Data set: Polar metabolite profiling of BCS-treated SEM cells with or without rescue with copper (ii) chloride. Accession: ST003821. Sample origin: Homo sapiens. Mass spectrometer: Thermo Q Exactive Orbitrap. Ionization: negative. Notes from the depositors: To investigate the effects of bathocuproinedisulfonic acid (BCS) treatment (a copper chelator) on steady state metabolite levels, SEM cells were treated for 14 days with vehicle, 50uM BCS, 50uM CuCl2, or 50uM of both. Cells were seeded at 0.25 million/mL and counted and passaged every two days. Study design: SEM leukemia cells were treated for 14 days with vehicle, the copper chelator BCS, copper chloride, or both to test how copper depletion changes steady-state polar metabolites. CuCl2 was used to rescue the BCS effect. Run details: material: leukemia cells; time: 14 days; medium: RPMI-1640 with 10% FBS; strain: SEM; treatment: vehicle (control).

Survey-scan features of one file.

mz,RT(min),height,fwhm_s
338.904,8.67,4.2e5,6
361.056,8.67,3.1e5,12
535.084,8.67,2.9e5,11
81.046,8.67,2.3e5,21
157.051,8.67,2.1e5,18
431.032,8.67,1.4e5,7
354.057,8.67,1.3e5,4
403.054,8.67,1.2e5,4
339.117,8.69,8.1e5,13
339.041,8.69,7.2e5,12
339.032,8.69,7.0e5,13
338.122,8.69,2.0e5,12
338.037,8.69,1.8e5,13
118.051,8.69,1.5e6,12
369.046,8.69,8.9e5,11
123.061,8.69,6.7e5,13
396.024,8.69,4.3e5,9
527.104,8.69,3.6e5,10
239.060,8.69,3.0e5,5
277.145,8.69,2.6e5,72
229.986,8.69,2.0e5,7
542.103,8.69,1.9e5,9
383.082,8.69,1.7e5,8
295.067,8.69,1.7e5,4
101.003,8.69,1.6e5,7
276.016,8.69,1.3e5,6
419.092,8.69,1.3e5,7
564.159,8.69,1.3e5,9
393.002,8.69,1.1e5,9
451.022,8.71,9.7e5,10
355.034,8.72,1.9e6,8
309.916,8.72,9.5e5,10
166.075,8.72,5.4e5,9
84.770,8.72,4.0e5,13
101.004,8.72,2.2e5,10
249.150,8.72,2.1e5,22
241.217,8.72,2.0e5,4
227.020,8.72,2.0e5,6
526.108,8.72,1.3e5,6
506.980,8.72,1.2e5,3
227.202,8.74,3.7e5,453
283.264,8.74,6.7e5,611
546.957,8.74,5.6e5,9
164.017,8.74,4.9e5,10
519.104,8.74,4.0e5,11
138.986,8.74,3.4e5,86
593.942,8.74,3.3e5,13
249.171,8.74,2.5e5,4
319.067,8.74,1.7e5,3
313.057,8.74,1.6e5,15
365.994,8.74,1.5e5,4
280.029,8.74,1.5e5,8
303.072,8.74,1.4e5,15
543.069,8.74,1.2e5,10
339.142,8.76,1.6e5,7
311.911,8.76,1.0e5,9
371.019,8.77,1.5e6,16
115.076,8.77,1.1e6,174
165.025,8.77,4.7e5,12
193.014,8.77,3.2e5,10
108.996,8.77,2.2e5,59
213.186,8.77,1.9e5,51
242.176,8.77,1.5e5,113
288.120,8.77,1.5e5,4
431.104,8.77,1.4e5,10
248.034,8.77,1.0e5,12
191.037,8.79,4.0e5,22
76.012,8.79,2.2e5,61
138.002,8.79,2.0e5,56
122.033,8.79,1.3e5,27
229.986,8.79,1.3e5,4
291.072,8.79,1.2e5,4
417.052,8.79,1.0e5,10
351.055,8.79,9.9e4,7
610.177,8.81,2.0e5,8
81.046,8.81,2.5e5,151
181.992,8.81,2.4e5,68
122.025,8.81,2.0e5,74
157.051,8.81,1.9e5,113
257.099,8.81,1.8e5,8
379.050,8.81,1.7e5,9
166.015,8.81,1.6e5,136
253.056,8.81,1.2e5,9
96.009,8.81,1.2e5,7
351.978,8.81,1.2e5,10
403.110,8.83,1.2e5,9
197.022,8.84,1.1e6,12
196.025,8.84,9.3e5,10
306.052,8.84,7.1e5,14
255.992,8.84,5.7e5,9
295.885,8.84,4.2e5,39
212.002,8.84,3.5e5,15
396.971,8.84,3.4e5,15
226.049,8.84,2.8e5,12
238.978,8.84,1.9e5,20
373.099,8.84,1.8e5,8
382.088,8.84,1.7e5,7
127.040,8.84,1.7e5,45
230.986,8.84,1.6e5,3
422.041,8.84,1.6e5,9
136.033,8.84,1.5e5,33
200.174,8.84,1.1e5,12
330.980,8.84,1.0e5,24
419.064,8.86,7.2e5,12
351.093,8.86,3.2e5,11
242.080,8.86,3.1e5,9
372.023,8.86,2.1e5,15
88.040,8.86,1.4e6,12
256.096,8.86,1.3e6,10
92.047,8.86,5.3e5,10
357.068,8.86,2.5e5,11
170.008,8.86,2.0e5,22
138.015,8.86,1.9e5,6
207.051,8.86,1.9e5,15
163.061,8.86,1.8e5,12
397.080,8.86,1.6e5,10
152.996,8.86,1.6e5,9
192.988,8.86,1.6e5,7
292.072,8.86,1.4e5,10
169.098,8.86,1.1e5,6
252.034,8.86,9.7e4,15
229.047,8.88,9.9e4,10
381.085,8.89,8.6e5,9
223.046,8.89,3.8e5,14
364.057,8.89,3.5e5,14
335.061,8.89,3.2e5,14
229.083,8.89,2.9e5,11
380.089,8.89,2.6e5,9
418.068,8.89,2.0e5,12
366.057,8.89,1.9e5,12
100.986,8.89,1.8e5,43
185.118,8.89,1.5e5,42
187.061,8.89,1.5e5,18
177.092,8.89,1.5e5,43
173.082,8.89,1.4e5,39
250.145,8.89,1.3e5,45
74.991,8.89,1.3e5,43
114.056,8.89,1.1e5,6
439.149,8.91,1.0e6,10
325.059,8.91,7.6e5,20
337.095,8.91,1.2e5,10
425.094,8.91,1.4e6,9
166.054,8.91,8.2e5,177
119.035,8.91,7.2e5,19
381.111,8.91,5.8e5,7
312.037,8.91,4.3e5,12
153.019,8.91,3.6e5,33
136.040,8.91,2.7e5,16
219.071,8.91,2.0e5,10
197.046,8.91,1.7e5,13
213.041,8.91,1.5e5,30
506.125,8.91,1.1e5,6
144.030,8.91,1.1e5,9
365.054,8.94,1.5e6,13
433.080,8.94,1.1e6,9
241.035,8.94,3.7e5,10
423.078,8.94,3.3e5,9
432.084,8.94,3.1e5,7
343.067,8.94,3.1e5,13
201.113,8.94,1.6e5,46
561.971,8.94,1.6e5,13
179.035,8.94,1.6e5,13
139.040,8.94,1.5e5,7
415.106,8.94,1.3e5,18
110.991,8.94,1.2e5,46
151.025,8.94,1.1e5,28
299.880,8.94,1.1e5,10
564.165,8.94,1.0e5,7
664.120,8.96,1.1e6,9
451.073,8.96,6.1e5,7
416.101,8.96,4.3e5,21
353.089,8.96,1.5e5,12
393.067,8.96,1.4e5,12
395.083,8.96,2.8e5,15
331.555,8.96,2.2e5,10
290.055,8.96,2.1e5,9
123.009,8.96,2.0e5,59
169.051,8.96,1.4e5,13
333.083,8.96,1.3e5,8
195.030,8.96,1.2e5,12
371.047,8.96,1.0e5,10
269.249,8.96,1.0e5,19
113.061,8.96,1.0e5,13
154.015,8.96,1.0e5,34
218.039,8.96,9.9e4,7
321.081,8.98,7.4e5,18
125.007,8.99,2.4e5,9
365.002,8.99,1.3e5,16
241.012,8.99,1.1e5,13
149.010,8.99,1.1e5,43
261.062,9.01,3.7e5,12
271.004,9.01,1.6e6,11
217.035,9.01,1.2e6,15
249.022,9.01,7.5e5,10
215.020,9.01,3.4e5,65
467.085,9.01,2.8e5,18
499.051,9.01,2.5e5,7
286.978,9.01,2.1e5,8
79.957,9.01,1.8e5,13
343.043,9.01,1.6e5,12
164.000,9.01,1.3e5,12
251.018,9.01,1.1e5,10
418.002,9.03,1.3e5,7
168.043,9.04,1.1e6,13
294.055,9.04,2.5e5,17
519.980,9.04,2.3e5,14
521.032,9.04,2.1e5,9
165.049,9.04,2.1e5,6
139.023,9.04,1.7e5,64
203.020,9.04,1.6e5,28
112.986,9.04,1.4e5,46
135.045,9.04,1.3e5,15
189.041,9.04,1.2e5,13
131.071,9.04,1.0e5,10
243.071,9.06,2.0e5,28
397.025,9.06,1.1e5,13
277.037,9.06,1.0e5,16
133.014,9.06,1.2e6,36
475.003,9.06,1.2e5,10
171.041,9.06,1.2e5,12
389.053,9.06,1.0e5,16
456.087,9.08,2.9e5,15
354.992,9.08,1.1e5,15
327.057,9.09,1.7e5,7
471.071,9.09,1.3e5,7
72.993,9.09,1.1e5,33
288.040,9.09,1.1e5,7
254.997,9.09,9.9e4,15
200.174,9.09,9.8e4,25
349.078,9.11,5.9e5,18
369.004,9.11,2.1e5,10
345.084,9.11,1.8e5,13
346.056,9.11,9.1e5,12
292.059,9.11,6.3e5,7
157.087,9.11,3.5e5,585
396.970,9.11,2.6e5,7
319.067,9.11,2.2e5,20
335.095,9.11,2.1e5,18
266.999,9.11,1.6e5,9
351.037,9.11,1.6e5,18
347.992,9.11,1.3e5,23
334.046,9.11,1.3e5,9
164.984,9.11,1.1e5,7
150.002,9.11,1.0e5,19
242.067,9.14,1.9e6,29
335.042,9.14,4.3e5,9
305.032,9.14,2.7e5,13
345.996,9.14,2.3e5,20
309.083,9.14,1.9e5,16
141.019,9.14,1.8e5,49
109.041,9.14,1.8e5,13
339.058,9.14,1.5e5,18
274.029,9.14,1.4e5,18
787.122,9.14,1.4e5,7
217.083,9.14,1.3e5,15
427.090,9.14,1.3e5,11
183.018,9.14,1.3e5,10
253.036,9.14,1.0e5,16
333.092,9.16,1.4e5,10
313.113,9.16,1.1e6,7
346.992,9.16,8.3e5,25
253.057,9.16,7.8e5,13
187.025,9.16,5.3e5,12
307.031,9.16,3.5e5,10
289.068,9.16,3.3e5,9
146.059,9.16,3.3e5,10
309.046,9.16,2.0e5,40
314.965,9.16,1.7e5,18
125.036,9.16,1.5e5,12
142.999,9.16,9.9e4,19
247.094,9.16,9.9e4,15
245.078,9.18,2.4e5,12
424.970,9.18,1.3e5,13
481.165,9.18,1.1e5,7
329.088,9.18,1.0e5,9
243.015,9.19,1.2e6,11
273.025,9.19,1.1e6,16
409.099,9.19,8.3e5,39
87.045,9.19,5.3e5,496
186.004,9.19,5.3e5,13
171.030,9.19,4.3e5,27
193.035,9.19,4.2e5,16
371.063,9.19,3.4e5,15
497.095,9.19,2.9e5,10
808.177,9.19,2.7e5,7
200.057,9.19,2.5e5,10
830.158,9.19,1.8e5,6
152.035,9.19,1.4e5,59
236.988,9.19,1.4e5,15
230.067,9.19,1.3e5,9
129.039,9.19,1.2e5,13
383.064,9.21,1.6e5,15
427.036,9.21,3.7e5,13
505.013,9.21,3.4e5,12
173.046,9.21,2.8e5,25
313.057,9.21,2.2e5,19
185.009,9.21,1.8e5,21
373.079,9.21,1.7e5,13
73.570,9.21,1.3e5,7
540.053,9.23,1.4e6,10
426.040,9.23,1.0e5,10
195.051,9.24,1.3e6,15
218.067,9.24,1.1e6,9
271.987,9.24,1.3e5,10
244.018,9.24,1.2e5,10
163.077,9.24,9.6e4,15
299.098,9.25,4.8e5,9
233.971,9.25,4.0e5,15
375.057,9.25,1.3e5,44
251.041,9.26,6.1e5,29
280.983,9.26,1.4e5,43
168.082,9.26,1.1e5,34
265.035,9.26,1.1e5,10
289.056,9.29,4.4e5,14
333.084,9.29,2.2e5,12
229.047,9.29,1.8e5,9
435.107,9.29,1.6e5,12
258.034,9.29,1.6e5,18
257.078,9.29,1.3e5,9
563.950,9.29,1.3e5,15
225.062,9.29,1.2e5,8
291.072,9.29,1.2e5,20
113.036,9.31,1.3e6,12
114.020,9.31,6.3e5,16
285.082,9.31,5.1e5,8
153.028,9.31,4.7e5,12
195.030,9.31,2.3e5,31
295.067,9.31,2.2e5,16
453.100,9.31,1.9e5,9
220.046,9.31,1.3e5,22
95.025,9.31,1.0e5,9
379.089,9.33,3.4e5,31
345.058,9.33,2.4e5,21
154.947,9.33,1.7e5,36
410.103,9.33,1.5e5,39
467.067,9.33,1.2e5,13
167.035,9.36,2.4e5,46
178.036,9.36,1.9e5,21
99.045,9.36,1.5e5,16
322.058,9.36,1.3e5,14
347.098,9.36,1.1e5,10
257.030,9.38,1.2e6,28
387.058,9.38,2.2e5,17
139.040,9.38,2.0e5,42
258.921,9.38,1.5e5,12
143.035,9.38,1.4e5,42
226.018,9.38,1.0e5,12
110.025,9.38,9.7e4,34
172.958,9.41,4.3e5,40
145.051,9.41,2.6e5,207
198.954,9.41,1.5e5,27
141.092,9.41,1.1e5,28
169.014,9.43,3.5e5,13
363.038,9.43,1.9e5,21
300.082,9.43,1.4e5,5
155.035,9.43,1.2e5,27
334.048,9.45,1.2e5,15
460.961,9.46,4.7e5,7
170.046,9.46,1.3e5,12
343.031,9.46,1.3e5,20
139.004,9.46,1.2e5,43
390.982,9.48,9.8e4,24
229.035,9.48,5.5e5,31
231.062,9.48,4.4e5,12
344.977,9.48,4.4e5,16
199.025,9.48,3.4e5,37
169.026,9.48,3.4e5,13
175.025,9.48,2.8e5,10
625.952,9.48,2.6e5,9
266.999,9.48,2.3e5,15
233.030,9.48,1.9e5,19
302.100,9.48,1.8e5,9
332.060,9.48,1.6e5,7
157.014,9.48,1.6e5,12
403.942,9.48,1.3e5,7
339.960,9.50,1.8e5,11
279.036,9.50,1.7e5,18
243.062,9.51,6.0e5,8
333.047,9.51,6.0e5,13
535.027,9.51,5.1e5,15
259.057,9.51,4.1e5,8
334.076,9.51,3.9e5,37
185.987,9.51,3.8e5,12
146.037,9.51,3.6e5,13
292.068,9.51,2.9e5,12
301.057,9.51,2.4e5,23
399.012,9.51,2.4e5,6
185.082,9.51,2.3e5,495
416.947,9.51,1.8e5,28
397.989,9.51,1.8e5,5
334.059,9.51,1.7e5,12
337.042,9.51,1.6e5,11
135.971,9.51,1.5e5,30
329.052,9.51,1.5e5,24
135.045,9.51,1.4e5,24
320.011,9.51,1.3e5,12
343.979,9.51,1.3e5,9
381.049,9.51,1.1e5,24
232.925,9.51,1.1e5,13
461.963,9.51,9.8e4,9
